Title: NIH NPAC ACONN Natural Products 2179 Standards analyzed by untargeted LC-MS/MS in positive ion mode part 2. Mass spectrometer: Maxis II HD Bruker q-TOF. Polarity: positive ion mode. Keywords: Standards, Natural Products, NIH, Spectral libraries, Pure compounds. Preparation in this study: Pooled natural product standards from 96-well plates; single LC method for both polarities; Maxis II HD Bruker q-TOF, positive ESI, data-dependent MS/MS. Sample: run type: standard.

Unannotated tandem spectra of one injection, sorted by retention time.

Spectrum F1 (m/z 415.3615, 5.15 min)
| m/z | rel. int. |
|---|---|
| 415.356 | 100 |
| 397.348 | 54 |
| 121.066 | 49 |
| 123.081 | 32 |
| 119.086 | 27 |
| 95.084 | 19 |
| 135.117 | 18 |
| 157.102 | 16 |
| 81.070 | 16 |
| 133.100 | 16 |
| 145.101 | 15 |
| 97.066 | 15 |
| 107.087 | 14 |
| 398.347 | 13 |
| 131.088 | 13 |
| 379.340 | 12 |
| 147.117 | 12 |
| 159.121 | 12 |
| 149.133 | 11 |
| 261.259 | 10 |
| 177.129 | 10 |
| 257.184 | 9 |
| 271.204 | 9 |
| 243.177 | 9 |
| 121.102 | 8 |
| 149.098 | 8 |
| 83.048 | 7 |
| 170.106 | 7 |
| 143.085 | 7 |
| 146.110 | 7 |
| 163.151 | 6 |
| 147.076 | 6 |
| 109.105 | 6 |
| 185.129 | 6 |
| 137.133 | 6 |
| 229.159 | 6 |

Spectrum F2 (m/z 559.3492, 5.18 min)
| m/z | rel. int. |
|---|---|
| 481.330 | 100 |
| 137.132 | 65 |
| 375.304 | 63 |
| 109.102 | 57 |
| 145.103 | 56 |
| 119.085 | 48 |
| 175.148 | 47 |
| 463.319 | 46 |
| 403.303 | 42 |
| 161.133 | 41 |
| 93.071 | 37 |
| 135.118 | 35 |
| 183.113 | 34 |
| 81.071 | 34 |
| 147.118 | 34 |
| 149.135 | 31 |
| 169.106 | 30 |
| 404.305 | 30 |
| 235.142 | 27 |
| 105.050 | 25 |
| 259.206 | 25 |
| 171.111 | 25 |
| 185.136 | 25 |
| 177.165 | 24 |
| 95.086 | 23 |
| 147.101 | 22 |
| 187.128 | 21 |
| 111.118 | 20 |
| 437.332 | 20 |
| 123.119 | 20 |
| 229.122 | 19 |
| 244.212 | 19 |
| 449.311 | 19 |
| 241.193 | 19 |
| 105.069 | 18 |
| 147.082 | 17 |

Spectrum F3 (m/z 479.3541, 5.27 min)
| m/z | rel. int. |
|---|---|
| 479.351 | 100 |
| 447.326 | 21 |
| 123.042 | 9 |
| 448.329 | 6 |
| 95.086 | 3 |
| 245.227 | 2 |
| 465.335 | 2 |
| 109.101 | 1 |
| 107.085 | 1 |
| 81.069 | 1 |
| 187.149 | 1 |

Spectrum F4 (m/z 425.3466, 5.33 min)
| m/z | rel. int. |
|---|---|
| 425.341 | 100 |
| 121.101 | 32 |
| 119.087 | 28 |
| 95.087 | 27 |
| 133.102 | 27 |
| 123.117 | 24 |
| 109.103 | 23 |
| 189.128 | 22 |
| 227.143 | 21 |
| 157.103 | 20 |
| 107.085 | 19 |
| 81.068 | 19 |
| 185.134 | 17 |
| 147.117 | 17 |
| 407.334 | 15 |
| 393.318 | 14 |
| 135.115 | 12 |
| 163.119 | 11 |
| 105.071 | 11 |
| 216.142 | 11 |
| 242.170 | 11 |
| 323.274 | 10 |
| 93.069 | 10 |
| 133.064 | 10 |
| 79.053 | 10 |
| 135.077 | 10 |
| 203.182 | 10 |
| 297.217 | 10 |
| 355.255 | 9 |
| 173.144 | 9 |
| 161.098 | 9 |
| 393.919 | 9 |
| 83.081 | 8 |
| 137.134 | 8 |
| 161.134 | 8 |
| 269.199 | 8 |

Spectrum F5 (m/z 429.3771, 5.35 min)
| m/z | rel. int. |
|---|---|
| 429.375 | 100 |
| 411.362 | 54 |
| 121.065 | 30 |
| 123.082 | 29 |
| 83.048 | 18 |
| 109.066 | 15 |
| 107.087 | 15 |
| 159.116 | 15 |
| 97.065 | 15 |
| 177.130 | 11 |
| 412.365 | 11 |
| 81.069 | 10 |
| 91.056 | 10 |
| 97.102 | 9 |
| 95.085 | 8 |
| 123.116 | 8 |
| 121.104 | 7 |
| 187.148 | 7 |
| 135.119 | 7 |
| 393.354 | 7 |
| 147.082 | 7 |
| 133.103 | 7 |
| 215.141 | 7 |
| 243.175 | 7 |
| 93.069 | 6 |
| 175.112 | 6 |
| 131.088 | 6 |
| 175.150 | 6 |
| 105.072 | 6 |
| 185.132 | 6 |
| 189.130 | 5 |
| 107.051 | 5 |
| 246.194 | 5 |
| 253.193 | 5 |
| 149.094 | 5 |
| 394.357 | 5 |

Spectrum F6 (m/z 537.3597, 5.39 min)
| m/z | rel. int. |
|---|---|
| 537.352 | 100 |
| 282.281 | 78 |
| 505.330 | 27 |
| 506.330 | 19 |
| 299.307 | 16 |
| 283.284 | 13 |
| 281.298 | 10 |
| 490.795 | 9 |
| 159.123 | 9 |
| 403.199 | 7 |
| 351.187 | 6 |
| 519.395 | 6 |
| 261.145 | 5 |
| 477.370 | 5 |
| 497.353 | 5 |
| 459.307 | 5 |
| 275.066 | 5 |
| 341.801 | 5 |
| 394.303 | 5 |
| 403.243 | 5 |
| 338.785 | 4 |
| 478.338 | 4 |
| 125.056 | 4 |
| 303.196 | 4 |
| 503.356 | 4 |
| 291.114 | 4 |
| 225.126 | 4 |
| 472.791 | 4 |
| 378.339 | 4 |
| 146.989 | 4 |
| 477.332 | 4 |
| 199.056 | 3 |
| 379.790 | 3 |
| 301.002 | 3 |
| 463.243 | 3 |
| 428.799 | 3 |

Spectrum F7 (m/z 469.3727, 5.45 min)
| m/z | rel. int. |
|---|---|
| 469.370 | 100 |
| 437.344 | 78 |
| 451.358 | 25 |
| 395.341 | 22 |
| 107.086 | 19 |
| 121.103 | 17 |
| 119.087 | 16 |
| 123.119 | 16 |
| 217.199 | 15 |
| 149.133 | 15 |
| 135.117 | 14 |
| 133.102 | 14 |
| 109.076 | 12 |
| 175.149 | 12 |
| 158.106 | 12 |
| 137.132 | 10 |
| 437.303 | 10 |
| 273.060 | 9 |
| 391.335 | 9 |
| 161.135 | 9 |
| 95.084 | 8 |
| 438.361 | 8 |
| 93.070 | 8 |
| 109.098 | 8 |
| 229.054 | 8 |
| 281.191 | 7 |
| 393.305 | 7 |
| 325.295 | 6 |
| 151.112 | 6 |
| 172.114 | 6 |
| 201.169 | 6 |
| 135.077 | 6 |
| 377.316 | 6 |
| 407.301 | 5 |
| 105.067 | 5 |
| 231.173 | 5 |

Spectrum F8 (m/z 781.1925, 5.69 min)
| m/z | rel. int. |
|---|---|
| 781.193 | 100 |
| 779.508 | 3 |
| 226.047 | 3 |
| 373.095 | 3 |
| 226.007 | 2 |
| 357.069 | 2 |
| 301.055 | 2 |
| 740.147 | 2 |
| 345.970 | 2 |
| 527.279 | 2 |
| 612.288 | 2 |
| 184.892 | 2 |
| 93.051 | 2 |
| 406.113 | 2 |
| 104.108 | 2 |
| 106.964 | 1 |
| 587.547 | 1 |
| 283.034 | 1 |
| 359.078 | 1 |
| 269.002 | 1 |
| 710.350 | 1 |
| 454.203 | 1 |
| 299.083 | 1 |
| 91.061 | 1 |
| 371.098 | 1 |
| 225.022 | 1 |
| 305.018 | 1 |
| 526.876 | 1 |
| 698.996 | 1 |
| 167.052 | 1 |
| 363.020 | 1 |
| 650.915 | 1 |
| 151.042 | 1 |
| 268.825 | 1 |
| 501.849 | 1 |
| 300.067 | 1 |

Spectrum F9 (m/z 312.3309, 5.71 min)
| m/z | rel. int. |
|---|---|
| 70.064 | 100 |
| 124.993 | 100 |
| 71.083 | 66 |
| 93.067 | 60 |
| 294.264 | 55 |
| 274.990 | 47 |
| 235.204 | 39 |
| 81.067 | 39 |
| 185.885 | 30 |

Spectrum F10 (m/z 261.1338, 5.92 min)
| m/z | rel. int. |
|---|---|
| 261.130 | 100 |
| 238.003 | 6 |
| 123.870 | 6 |
| 164.945 | 5 |
| 160.110 | 5 |
| 201.043 | 5 |
| 74.935 | 5 |
| 190.981 | 4 |
| 233.884 | 4 |
| 133.980 | 4 |
| 152.952 | 4 |
| 93.045 | 4 |
| 79.017 | 4 |
| 188.103 | 4 |
| 154.947 | 3 |
| 92.950 | 3 |
| 146.014 | 3 |
| 215.048 | 3 |
| 205.024 | 3 |
| 187.943 | 2 |
| 171.121 | 2 |
| 202.894 | 2 |

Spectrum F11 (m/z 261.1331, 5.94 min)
| m/z | rel. int. |
|---|---|
| 261.131 | 100 |
| 228.896 | 14 |
| 170.998 | 12 |
| 245.152 | 9 |
| 246.907 | 7 |
| 210.882 | 7 |
| 132.060 | 7 |
| 203.884 | 6 |
| 233.899 | 6 |
| 152.979 | 6 |
| 189.008 | 6 |
| 172.950 | 5 |
| 194.013 | 5 |
| 215.887 | 5 |
| 190.988 | 5 |
| 117.070 | 4 |
| 91.052 | 4 |
| 146.072 | 4 |
| 251.916 | 4 |
| 176.005 | 4 |
| 154.943 | 4 |
| 174.063 | 4 |
| 122.101 | 4 |
| 153.964 | 3 |
| 96.042 | 3 |
| 107.042 | 3 |
| 167.956 | 3 |
| 229.902 | 3 |
| 92.061 | 3 |
| 106.980 | 3 |
| 142.951 | 3 |
| 165.094 | 3 |
| 179.106 | 3 |
| 184.941 | 3 |
| 205.078 | 3 |
| 143.083 | 3 |

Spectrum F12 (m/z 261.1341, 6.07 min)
| m/z | rel. int. |
|---|---|
| 261.133 | 100 |
| 170.997 | 12 |
| 176.003 | 9 |
| 116.969 | 7 |
| 124.936 | 6 |
| 133.064 | 5 |
| 172.959 | 5 |
| 93.063 | 5 |
| 74.928 | 4 |
| 154.950 | 4 |
| 147.082 | 4 |
| 106.065 | 4 |
| 115.942 | 3 |
| 137.909 | 3 |
| 116.062 | 3 |
| 164.111 | 3 |
| 179.084 | 3 |
| 215.974 | 3 |
| 148.086 | 3 |
| 154.983 | 3 |
| 237.992 | 3 |
| 105.070 | 2 |
| 152.941 | 2 |
| 228.057 | 2 |
| 119.082 | 2 |
| 105.034 | 2 |
| 166.960 | 2 |
| 102.947 | 2 |
| 172.993 | 2 |
| 228.896 | 2 |
| 165.088 | 2 |

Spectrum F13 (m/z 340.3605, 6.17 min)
| m/z | rel. int. |
|---|---|
| 84.082 | 100 |
| 110.089 | 62 |
| 196.205 | 57 |
| 201.197 | 43 |
| 127.041 | 41 |
| 241.102 | 26 |
| 266.062 | 25 |
| 322.349 | 17 |

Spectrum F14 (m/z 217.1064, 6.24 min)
| m/z | rel. int. |
|---|---|
| 217.106 | 100 |
| 154.939 | 11 |
| 153.932 | 6 |
| 80.946 | 4 |

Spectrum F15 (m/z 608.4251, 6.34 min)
| m/z | rel. int. |
|---|---|
| 608.422 | 100 |
| 90.975 | 6 |
| 523.266 | 4 |
| 593.620 | 3 |
| 313.143 | 3 |
| 310.303 | 3 |
| 148.990 | 3 |
| 175.881 | 3 |
| 224.882 | 3 |
| 551.373 | 3 |
| 174.986 | 2 |
| 282.284 | 2 |
| 469.674 | 2 |
| 323.314 | 2 |
| 259.060 | 2 |
| 549.423 | 2 |
| 92.950 | 2 |
| 162.986 | 2 |
| 473.347 | 2 |
| 166.944 | 2 |
| 191.086 | 2 |
| 106.952 | 2 |
| 215.143 | 2 |
| 455.100 | 2 |
| 245.990 | 2 |
| 226.951 | 2 |
| 143.107 | 2 |
| 154.977 | 1 |
| 250.990 | 1 |
| 158.017 | 1 |
| 326.890 | 1 |
| 448.966 | 1 |
| 215.985 | 1 |
| 223.921 | 1 |
| 249.015 | 1 |
| 372.433 | 1 |

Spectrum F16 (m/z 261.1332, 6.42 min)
| m/z | rel. int. |
|---|---|
| 261.132 | 100 |
| 156.963 | 13 |
| 147.076 | 12 |
| 194.013 | 9 |
| 170.992 | 8 |
| 160.920 | 8 |
| 189.004 | 8 |
| 105.959 | 8 |
| 92.946 | 7 |
| 123.921 | 7 |
| 124.935 | 7 |
| 103.054 | 7 |
| 105.068 | 7 |
| 152.950 | 7 |
| 172.971 | 6 |
| 136.074 | 6 |
| 164.114 | 6 |
| 145.088 | 6 |
| 128.062 | 5 |
| 121.066 | 5 |
| 210.857 | 5 |
| 149.053 | 5 |
| 206.091 | 5 |
| 189.090 | 4 |
| 188.981 | 4 |
| 239.912 | 4 |
| 220.871 | 4 |
| 140.947 | 4 |
| 133.054 | 4 |
| 115.964 | 3 |
| 138.955 | 3 |
| 188.087 | 3 |
| 237.965 | 3 |
| 200.104 | 3 |

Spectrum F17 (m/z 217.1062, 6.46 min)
| m/z | rel. int. |
|---|---|
| 217.105 | 100 |
| 118.964 | 14 |
| 90.980 | 11 |
| 80.949 | 10 |
| 122.904 | 8 |
| 135.927 | 6 |

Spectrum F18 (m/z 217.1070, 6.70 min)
| m/z | rel. int. |
|---|---|
| 217.106 | 100 |
| 80.946 | 18 |
| 90.978 | 8 |
| 104.940 | 7 |
| 135.923 | 7 |
| 201.111 | 6 |

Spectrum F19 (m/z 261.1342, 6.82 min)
| m/z | rel. int. |
|---|---|
| 261.133 | 100 |
| 238.004 | 12 |
| 170.993 | 9 |
| 105.070 | 8 |
| 164.110 | 8 |
| 161.097 | 7 |
| 148.075 | 7 |
| 152.984 | 7 |
| 93.073 | 5 |
| 193.980 | 5 |
| 195.041 | 5 |
| 90.974 | 4 |
| 245.152 | 4 |
| 147.041 | 4 |
| 136.090 | 4 |
| 132.054 | 4 |
| 210.880 | 4 |
| 166.961 | 4 |
| 110.095 | 4 |
| 189.002 | 4 |
| 158.944 | 4 |
| 155.062 | 3 |
| 203.152 | 3 |
| 74.931 | 3 |
| 106.035 | 3 |
| 156.967 | 3 |
| 233.895 | 2 |
| 228.897 | 2 |
| 251.916 | 2 |
| 84.909 | 2 |
| 122.057 | 2 |
| 212.028 | 2 |
| 92.947 | 2 |

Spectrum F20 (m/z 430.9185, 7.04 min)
| m/z | rel. int. |
|---|---|
| 158.966 | 100 |
| 90.977 | 72 |
| 226.955 | 68 |
| 311.300 | 10 |
| 347.232 | 8 |
| 371.163 | 7 |
| 296.160 | 7 |
| 135.006 | 7 |
| 163.075 | 5 |
| 294.984 | 5 |
| 153.023 | 5 |
| 227.955 | 5 |
| 307.035 | 5 |
| 319.024 | 5 |
| 294.939 | 4 |
| 171.135 | 4 |
| 115.964 | 4 |

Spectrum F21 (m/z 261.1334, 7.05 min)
| m/z | rel. int. |
|---|---|
| 261.132 | 100 |
| 170.997 | 11 |
| 228.895 | 8 |
| 124.936 | 7 |
| 74.938 | 5 |
| 237.999 | 5 |
| 204.014 | 4 |
| 161.085 | 4 |
| 128.933 | 4 |
| 154.948 | 4 |
| 133.970 | 4 |
| 105.070 | 4 |
| 164.104 | 3 |
| 180.991 | 3 |
| 91.057 | 3 |
| 109.102 | 3 |
| 178.124 | 3 |
| 95.047 | 3 |
| 172.977 | 3 |
| 172.958 | 3 |
| 148.086 | 3 |
| 149.089 | 2 |
| 233.903 | 2 |

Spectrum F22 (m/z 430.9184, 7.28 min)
| m/z | rel. int. |
|---|---|
| 158.965 | 100 |
| 226.952 | 74 |
| 90.978 | 74 |
| 107.088 | 8 |
| 137.094 | 8 |
| 208.939 | 6 |
| 350.819 | 6 |
| 315.174 | 5 |
| 345.123 | 4 |

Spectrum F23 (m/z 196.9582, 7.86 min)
| m/z | rel. int. |
|---|---|
| 134.957 | 100 |
| 152.969 | 31 |
| 134.108 | 26 |
| 79.019 | 19 |
| 86.944 | 19 |
| 120.963 | 16 |
| 150.959 | 16 |
| 69.933 | 14 |
| 126.976 | 14 |
| 104.959 | 11 |
| 120.979 | 11 |
| 196.959 | 11 |
| 150.005 | 11 |
| 107.960 | 10 |
| 178.919 | 10 |
| 168.964 | 9 |
| 140.924 | 9 |
| 100.945 | 9 |
| 127.969 | 9 |
| 92.962 | 8 |
| 151.956 | 8 |
| 122.920 | 7 |
| 156.892 | 7 |
| 141.953 | 7 |
| 194.955 | 7 |
| 88.914 | 7 |
| 96.942 | 7 |
| 108.961 | 7 |
| 132.947 | 7 |
| 138.953 | 6 |
| 181.957 | 6 |
| 126.959 | 6 |
| 121.965 | 6 |
| 95.942 | 5 |
| 155.983 | 5 |
| 119.924 | 5 |

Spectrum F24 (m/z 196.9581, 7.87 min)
| m/z | rel. int. |
|---|---|
| 134.958 | 100 |
| 152.966 | 64 |
| 90.948 | 33 |
| 119.937 | 31 |
| 150.955 | 25 |
| 72.937 | 22 |
| 108.959 | 20 |
| 74.932 | 20 |
| 179.968 | 16 |
| 88.953 | 16 |
| 114.941 | 15 |
| 185.892 | 13 |
| 105.955 | 12 |
| 103.955 | 12 |
| 141.921 | 11 |
| 133.915 | 11 |
| 150.894 | 11 |
| 79.019 | 11 |
| 107.950 | 11 |
| 172.965 | 10 |
| 122.967 | 10 |
| 118.944 | 9 |
| 138.953 | 9 |
| 155.951 | 9 |
| 178.949 | 9 |
| 105.918 | 9 |
| 136.953 | 9 |
| 137.971 | 8 |
| 87.907 | 8 |
| 135.918 | 8 |
| 151.922 | 7 |
| 141.955 | 7 |
| 70.953 | 7 |
| 194.921 | 7 |
| 160.956 | 7 |
| 151.946 | 7 |

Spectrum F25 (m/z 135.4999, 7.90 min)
| m/z | rel. int. |
|---|---|
| 90.948 | 100 |
| 95.010 | 49 |
| 104.020 | 37 |
| 96.000 | 33 |
| 86.992 | 32 |
| 72.936 | 25 |
| 104.006 | 17 |
| 91.949 | 17 |
| 108.954 | 13 |
| 87.907 | 12 |
| 95.981 | 12 |
| 77.989 | 12 |
| 115.983 | 12 |
| 86.001 | 11 |
| 102.944 | 10 |
| 101.014 | 9 |
| 126.971 | 8 |
| 107.993 | 8 |
| 92.101 | 7 |
| 108.991 | 7 |
| 71.924 | 6 |
| 125.961 | 5 |

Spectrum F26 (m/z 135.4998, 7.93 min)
| m/z | rel. int. |
|---|---|
| 95.998 | 100 |
| 95.007 | 70 |
| 104.015 | 60 |
| 90.946 | 48 |
| 86.989 | 33 |
| 86.003 | 31 |
| 97.007 | 19 |
| 72.934 | 17 |
| 77.987 | 16 |
| 108.958 | 12 |
| 125.009 | 10 |
| 78.999 | 10 |
| 116.909 | 9 |
| 109.025 | 7 |
| 87.926 | 7 |
| 77.969 | 6 |
| 88.953 | 6 |
| 100.923 | 6 |
| 93.955 | 6 |
| 115.981 | 6 |
| 113.013 | 6 |
| 91.949 | 6 |
| 100.945 | 5 |
| 117.959 | 5 |
| 87.904 | 5 |
| 128.949 | 4 |
| 71.929 | 4 |

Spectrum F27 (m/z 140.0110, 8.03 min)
| m/z | rel. int. |
|---|---|
| 99.002 | 100 |
| 97.009 | 96 |
| 78.997 | 34 |
| 88.993 | 30 |
| 80.991 | 24 |
| 124.966 | 21 |
| 108.977 | 21 |
| 125.976 | 19 |
| 117.015 | 11 |
| 126.979 | 10 |
| 90.981 | 10 |
| 76.966 | 9 |
| 118.017 | 8 |
| 128.998 | 8 |
| 96.015 | 8 |
| 97.994 | 8 |
| 106.951 | 8 |
| 119.015 | 8 |
| 106.966 | 7 |
| 124.991 | 7 |
| 131.996 | 7 |
| 106.984 | 6 |
| 92.976 | 6 |
| 122.951 | 6 |
| 121.954 | 6 |
| 101.011 | 6 |
| 89.989 | 6 |
| 120.980 | 6 |
| 105.970 | 6 |
| 113.014 | 5 |
| 82.994 | 5 |
| 137.948 | 4 |

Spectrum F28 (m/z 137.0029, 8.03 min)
| m/z | rel. int. |
|---|---|
| 95.009 | 100 |
| 95.999 | 78 |
| 86.992 | 73 |
| 104.014 | 67 |
| 77.987 | 24 |
| 116.008 | 21 |
| 86.004 | 15 |
| 97.003 | 14 |
| 125.012 | 10 |
| 76.991 | 7 |
| 118.948 | 5 |
| 107.004 | 4 |

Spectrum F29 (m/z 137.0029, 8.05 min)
| m/z | rel. int. |
|---|---|
| 95.010 | 100 |
| 86.992 | 72 |
| 95.998 | 63 |
| 104.014 | 43 |
| 77.988 | 27 |
| 86.003 | 24 |
| 116.008 | 11 |
| 87.997 | 8 |
| 125.010 | 7 |
| 97.004 | 7 |
| 107.992 | 4 |

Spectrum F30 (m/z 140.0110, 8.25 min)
| m/z | rel. int. |
|---|---|
| 97.008 | 100 |
| 99.003 | 69 |
| 80.992 | 63 |
| 125.004 | 29 |
| 124.963 | 25 |
| 78.996 | 24 |
| 117.015 | 22 |
| 120.000 | 10 |
| 106.990 | 10 |
| 119.011 | 10 |
| 79.020 | 10 |
| 98.016 | 10 |
| 131.994 | 9 |
| 89.988 | 8 |
| 101.995 | 8 |
| 108.992 | 8 |
| 109.995 | 8 |
| 124.983 | 8 |
| 118.995 | 6 |
| 93.950 | 5 |
| 137.945 | 4 |

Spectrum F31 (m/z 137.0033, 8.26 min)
| m/z | rel. int. |
|---|---|
| 95.010 | 100 |
| 95.999 | 87 |
| 86.991 | 81 |
| 104.014 | 71 |
| 77.988 | 17 |
| 76.997 | 17 |
| 86.004 | 15 |
| 116.010 | 14 |
| 97.005 | 13 |
| 125.011 | 8 |
| 102.958 | 6 |
| 116.999 | 5 |
| 108.010 | 5 |
| 93.063 | 4 |
| 71.944 | 4 |

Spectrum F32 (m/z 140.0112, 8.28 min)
| m/z | rel. int. |
|---|---|
| 97.007 | 100 |
| 99.005 | 55 |
| 78.996 | 23 |
| 117.014 | 17 |
| 80.991 | 17 |
| 124.966 | 14 |
| 110.009 | 9 |
| 108.991 | 8 |
| 106.962 | 8 |
| 92.988 | 5 |
| 119.014 | 4 |
| 90.981 | 4 |
| 115.017 | 4 |

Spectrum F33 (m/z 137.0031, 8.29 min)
| m/z | rel. int. |
|---|---|
| 95.998 | 100 |
| 95.010 | 88 |
| 86.992 | 85 |
| 104.015 | 37 |
| 77.987 | 31 |
| 125.013 | 16 |
| 116.005 | 13 |
| 88.001 | 13 |
| 134.924 | 10 |
| 78.990 | 9 |
| 77.972 | 8 |
| 87.929 | 8 |
| 118.946 | 6 |
| 74.011 | 6 |
| 77.001 | 5 |
| 104.995 | 5 |
| 120.959 | 5 |
| 72.925 | 5 |
| 99.006 | 5 |
| 98.988 | 5 |

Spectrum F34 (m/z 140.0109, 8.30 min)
| m/z | rel. int. |
|---|---|
| 97.008 | 100 |
| 99.003 | 65 |
| 124.967 | 34 |
| 78.996 | 31 |
| 117.013 | 25 |
| 110.007 | 15 |
| 118.997 | 12 |
| 79.986 | 11 |
| 88.989 | 11 |
| 127.000 | 10 |
| 122.965 | 9 |
| 80.992 | 9 |
| 116.967 | 8 |
| 93.980 | 8 |
| 106.007 | 7 |
| 137.938 | 7 |
| 76.964 | 6 |
| 95.999 | 6 |
| 126.957 | 6 |
| 69.932 | 5 |
| 108.961 | 4 |
| 125.976 | 4 |
| 96.971 | 4 |
| 121.993 | 4 |
| 107.947 | 4 |

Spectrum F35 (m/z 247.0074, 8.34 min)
| m/z | rel. int. |
|---|---|
| 159.007 | 100 |
| 187.003 | 71 |
| 143.013 | 64 |
| 143.983 | 46 |
| 186.927 | 43 |
| 153.897 | 38 |
| 171.905 | 33 |
| 125.001 | 31 |
| 168.992 | 27 |
| 168.917 | 22 |
| 90.903 | 22 |
| 140.994 | 15 |
| 189.912 | 13 |
| 108.914 | 10 |
| 204.941 | 9 |
| 171.978 | 8 |
| 187.931 | 7 |
| 186.964 | 7 |
| 125.970 | 7 |
| 109.978 | 6 |
| 125.996 | 6 |
| 203.954 | 5 |
| 104.967 | 5 |
| 99.005 | 5 |
| 185.008 | 5 |
| 97.010 | 4 |
| 158.985 | 4 |

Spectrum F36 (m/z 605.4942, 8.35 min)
| m/z | rel. int. |
|---|---|
| 170.958 | 100 |
| 545.489 | 67 |
| 152.947 | 45 |
| 545.985 | 13 |
| 155.934 | 13 |
| 168.964 | 13 |
| 247.935 | 10 |
| 188.969 | 9 |
| 565.960 | 8 |
| 527.478 | 7 |
| 575.481 | 7 |
| 536.486 | 6 |
| 453.952 | 6 |
| 137.923 | 6 |
| 154.948 | 5 |
| 173.943 | 5 |
| 546.492 | 4 |

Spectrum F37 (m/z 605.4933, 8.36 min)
| m/z | rel. int. |
|---|---|
| 545.490 | 100 |
| 170.957 | 93 |
| 152.947 | 68 |
| 546.491 | 20 |
| 545.990 | 17 |
| 566.484 | 16 |
| 172.957 | 12 |
| 188.972 | 12 |
| 173.944 | 11 |
| 575.999 | 10 |
| 155.936 | 10 |
| 137.925 | 10 |
| 247.932 | 10 |
| 575.502 | 9 |
| 544.988 | 8 |
| 565.961 | 7 |
| 190.964 | 6 |
| 536.477 | 6 |
| 153.943 | 6 |
| 527.473 | 6 |
| 156.941 | 5 |
| 175.995 | 5 |
| 154.953 | 5 |
| 238.951 | 5 |
| 250.913 | 5 |
| 489.473 | 5 |
| 546.985 | 4 |
| 319.930 | 4 |
| 544.481 | 4 |

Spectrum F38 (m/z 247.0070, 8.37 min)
| m/z | rel. int. |
|---|---|
| 159.008 | 100 |
| 187.002 | 46 |
| 143.013 | 44 |
| 186.929 | 31 |
| 168.993 | 29 |
| 143.983 | 18 |
| 168.917 | 16 |
| 125.004 | 16 |
| 140.998 | 13 |
| 171.907 | 13 |
| 153.897 | 12 |
| 90.903 | 10 |
| 109.978 | 7 |
| 97.011 | 7 |
| 125.970 | 7 |
| 92.901 | 5 |
| 157.014 | 4 |

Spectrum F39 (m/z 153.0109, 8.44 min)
| m/z | rel. int. |
|---|---|
| 97.007 | 100 |
| 78.995 | 63 |
| 123.011 | 27 |
| 140.983 | 26 |
| 141.018 | 25 |
| 90.949 | 21 |
| 118.020 | 19 |
| 122.970 | 15 |
| 141.990 | 13 |
| 120.941 | 12 |
| 88.989 | 11 |
| 110.018 | 11 |
| 150.973 | 11 |
| 79.022 | 10 |
| 100.945 | 10 |
| 101.012 | 10 |
| 104.954 | 9 |
| 116.917 | 7 |
| 87.909 | 7 |
| 100.004 | 7 |
| 135.928 | 6 |
| 138.951 | 5 |
| 122.936 | 5 |
| 139.000 | 5 |
| 90.979 | 5 |
| 107.047 | 5 |
| 131.016 | 5 |
| 106.991 | 4 |
| 75.950 | 4 |
| 132.018 | 4 |

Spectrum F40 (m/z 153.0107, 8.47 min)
| m/z | rel. int. |
|---|---|
| 97.008 | 100 |
| 78.997 | 50 |
| 90.947 | 38 |
| 141.016 | 25 |
| 109.014 | 25 |
| 104.997 | 22 |
| 140.979 | 21 |
| 123.012 | 19 |
| 88.993 | 18 |
| 72.937 | 18 |
| 101.014 | 14 |
| 79.019 | 11 |
| 108.991 | 11 |
| 110.020 | 9 |
| 138.998 | 9 |
| 125.955 | 8 |
| 108.955 | 8 |
| 141.984 | 7 |
| 118.019 | 7 |
| 121.943 | 7 |
| 106.975 | 7 |
| 91.994 | 6 |
| 150.959 | 6 |
| 100.999 | 6 |
| 106.025 | 5 |
| 137.024 | 5 |
| 117.922 | 5 |
| 87.904 | 5 |
| 78.015 | 4 |
| 118.128 | 4 |
